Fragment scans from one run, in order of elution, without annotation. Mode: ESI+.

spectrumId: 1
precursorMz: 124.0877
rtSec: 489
mzs: [124.089,91.027]
intensities: [100,37]

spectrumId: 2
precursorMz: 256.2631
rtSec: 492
mzs: [256.264,233.896,102.107,141.981,95.086,153.042,238.251,215.885,182.097,157.015,189.992,115.112,214.999]
intensities: [100,21,12,12,11,11,11,10,10,9,8,7,7]

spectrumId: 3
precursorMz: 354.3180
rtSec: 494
mzs: [331.303,354.323,313.290,213.158,161.094,253.290,95.017,313.195,349.314,191.123,107.966,215.093,350.302,257.267,135.090,313.170,158.963,212.961,213.135,165.090,243.214,117.074,314.290,121.070,315.218,297.296,334.089]
intensities: [100,91,64,49,46,41,41,41,39,38,37,32,31,30,29,29,28,28,27,26,26,25,25,19,18,17,16]

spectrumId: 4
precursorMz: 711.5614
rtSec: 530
mzs: [645.488,711.564,177.111,646.493,708.498,133.084,645.553,669.532,103.077,709.498,645.829,99.116,117.091,341.340,302.211,385.373,649.441,111.120,397.249,353.216,623.520,692.286,221.137,667.489,122.089,679.419,168.043,406.247,623.603,239.145,342.341,526.710,643.174,694.548,442.272,572.375]
intensities: [100,34,27,27,23,21,14,14,13,12,12,11,11,11,11,10,10,10,10,10,10,10,9,9,9,9,8,8,8,7,7,7,7,7,7,6]

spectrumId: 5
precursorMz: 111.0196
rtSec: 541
mzs: [87.013,101.011,97.955,86.965]
intensities: [100,85,73,69]

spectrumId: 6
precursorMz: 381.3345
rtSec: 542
mzs: [381.333,352.289,352.784,361.791,148.989,343.287,244.848,260.751,344.798,295.783,338.309,158.964,364.314,266.104,251.124,247.924,181.159,378.419]
intensities: [100,11,7,7,7,7,6,6,6,6,6,4,4,4,4,3,2,2]

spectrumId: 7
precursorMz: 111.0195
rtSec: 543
mzs: [100.014,111.018,106.012,89.005]
intensities: [100,68,61,58]

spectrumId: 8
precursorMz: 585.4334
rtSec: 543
mzs: [585.435,539.151,127.153,561.912,583.482,409.225,497.387,249.143,453.111,169.194,190.892,299.218,283.197,337.305,496.403,312.316,555.325,378.860,425.330,427.320,582.483,453.370,565.372,418.787,537.444,565.462,284.822,460.133,513.412,582.430,418.201,382.339,315.963,581.989,495.385,498.412]
intensities: [100,28,18,17,16,16,14,14,14,13,13,13,12,12,12,12,12,11,11,11,10,10,10,10,10,9,9,9,9,8,8,7,7,7,6,6]

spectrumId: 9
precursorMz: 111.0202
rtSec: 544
mzs: [100.011,111.020,98.007,88.008,92.943,109.024,106.015]
intensities: [100,74,64,51,48,36,19]

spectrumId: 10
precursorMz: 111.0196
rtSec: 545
mzs: [101.010,97.954,98.960,108.951]
intensities: [100,94,93,70]

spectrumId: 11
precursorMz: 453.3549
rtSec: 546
mzs: [453.356,302.828,151.093,432.729,210.860,284.812,184.889,451.412,216.931,210.915,307.229,336.185,252.882,413.271,107.962,313.174,429.209,290.826,451.382,175.028,410.762,342.775,416.719,451.805,366.769,239.813,392.859,409.353,210.110,388.772,311.133,326.786,430.185,185.081,146.936]
intensities: [100,13,11,11,11,11,10,10,10,10,10,10,10,10,9,9,8,8,8,8,8,8,7,7,7,7,7,7,6,6,6,6,6,6,5]

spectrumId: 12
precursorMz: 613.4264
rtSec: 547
mzs: [613.426,327.199,611.518,424.744,566.625,426.754,433.312,568.178,474.699,436.322,226.958,185.885,417.344,611.425,190.903,288.879,435.201,392.359,567.468,241.160,355.062,507.283,213.054,301.151,133.087,272.193,243.835,345.230,433.759,570.232,594.501,284.809,610.525,283.823,609.932,201.072]
intensities: [100,40,26,25,23,22,22,21,21,20,19,19,18,18,18,18,18,17,17,17,17,17,16,16,16,16,15,15,15,15,15,14,14,14,14,13]

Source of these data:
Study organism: Homo sapiens
Acquired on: maXis
Study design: Personal beauty products brought in by volunteers were analysed by LC-MS/MS to catalogue ingredients that later appear on skin. The products were sampled before the study (T0) and when volunteers returned to their normal routine (weeks 7-9). Each run is one product from one volunteer.
Material: personal beauty product
Method: UPLC-Q-TOF maXis positive mode
Data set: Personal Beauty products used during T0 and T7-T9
